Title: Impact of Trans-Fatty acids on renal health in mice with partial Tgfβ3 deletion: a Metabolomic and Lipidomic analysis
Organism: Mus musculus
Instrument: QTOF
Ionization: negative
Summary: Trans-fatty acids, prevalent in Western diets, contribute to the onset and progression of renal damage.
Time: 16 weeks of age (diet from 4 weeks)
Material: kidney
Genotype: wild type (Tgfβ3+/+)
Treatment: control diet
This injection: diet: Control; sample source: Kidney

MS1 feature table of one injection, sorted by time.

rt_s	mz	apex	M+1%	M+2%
431	444.021	1.2e3	-	-
432	236.950	1.2e3	-	-
433	281.967	1.1e3	-	-
433	284.987	9.9e2	-	-
435	176.951	1.2e3	-	-
435	829.541	1.1e3	-	-
436	221.947	2.1e3	-	-
436	448.977	1.5e3	-	-
436	844.529	1.0e3	-	-
438	180.917	1.5e3	-	-
438	672.027	1.2e3	-	-
439	237.020	1.4e3	-	-
440	757.076	1.1e3	-	-
444	814.522	2.7e3	55	-
444	856.504	1.2e3	66	-
447	164.931	1.0e3	-	-
448	812.508	3.6e3	54	-
449	810.501	1.2e3	-	-
449	104.929	1.1e3	-	-
450	118.941	1.1e3	-	-
452	193.030	1.3e3	-	-
453	902.575	1.1e3	-	-
454	828.537	2.1e3	-	-
454	772.510	1.1e3	-	-
454	151.895	1.1e3	-	-
454	263.867	9.8e2	-	-
456	181.927	2.1e3	-	-
457	329.958	1.4e3	-	-
458	755.078	2.4e3	-	-
458	900.570	2.0e3	48	-
458	173.871	2.0e3	-	-
459	221.975	1.2e3	-	-
460	736.517	1.9e3	48	-
461	756.481	2.3e3	-	-
461	164.930	1.7e3	-	-
461	402.976	1.2e3	-	-
461	800.503	1.0e3	73	-
462	896.529	1.4e3	-	-
462	386.983	1.3e3	-	-
462	597.012	9.9e2	-	-
463	221.948	2.7e3	-	-
463	794.497	1.4e3	-	-
464	117.931	1.1e3	-	-
465	225.004	1.5e3	-	-
465	239.018	1.0e3	-	-
466	757.485	1.2e3	-	-
466	860.557	1.2e3	-	-
468	882.549	2.4e3	-	-
468	376.951	1.4e3	-	-
468	311.962	1.3e3	-	-
469	826.523	1.8e3	-	-
470	770.497	1.9e3	58	-
471	311.039	1.0e3	-	-
472	883.552	1.4e3	-	-
472	207.976	1.2e3	-	-
473	156.997	2.2e3	-	-
473	327.960	9.8e2	-	-
474	239.905	1.8e3	-	-
476	579.391	2.6e3	35	-
476	293.987	2.5e3	-	-
477	858.546	2.3e3	-	-
478	371.958	1.1e3	-	-
478	117.933	1.0e3	-	-
478	795.501	9.8e2	-	-
479	282.011	2.6e3	-	-
480	802.517	1.7e3	-	-
482	295.993	1.7e3	-	-
482	608.039	1.6e3	-	-
482	859.548	1.3e3	-	-
482	727.119	1.1e3	-	-
484	357.027	2.3e3	-	-
484	401.975	1.1e3	-	-
485	725.122	2.2e3	-	-
485	158.940	9.9e2	-	-
486	803.519	1.1e3	-	-
486	699.123	1.0e3	-	-
487	460.003	2.3e3	-	-
487	738.472	1.2e3	-	-
489	236.950	1.1e3	-	-
490	235.926	2.4e3	-	-
491	451.969	1.1e3	-	-
491	221.975	1.1e3	-	-
491	201.896	9.8e2	-	-
492	835.555	1.1e3	-	-
494	299.936	3.6e3	-	-
494	598.008	1.2e3	-	-
496	820.514	1.0e3	54	-
497	670.029	1.8e3	-	-
498	374.955	2.9e3	-	-
498	198.892	1.0e3	-	-
500	758.497	3.2e3	42	23
501	114.949	1.0e3	-	-
504	726.120	1.5e3	-	-
504	885.566	1.0e3	-	-
505	756.076	2.0e3	-	-
505	797.517	1.4e3	-	-
506	221.969	1.2e3	-	-
507	830.554	2.0e3	54	-
508	226.967	1.1e3	-	-
509	747.046	1.0e3	-	-
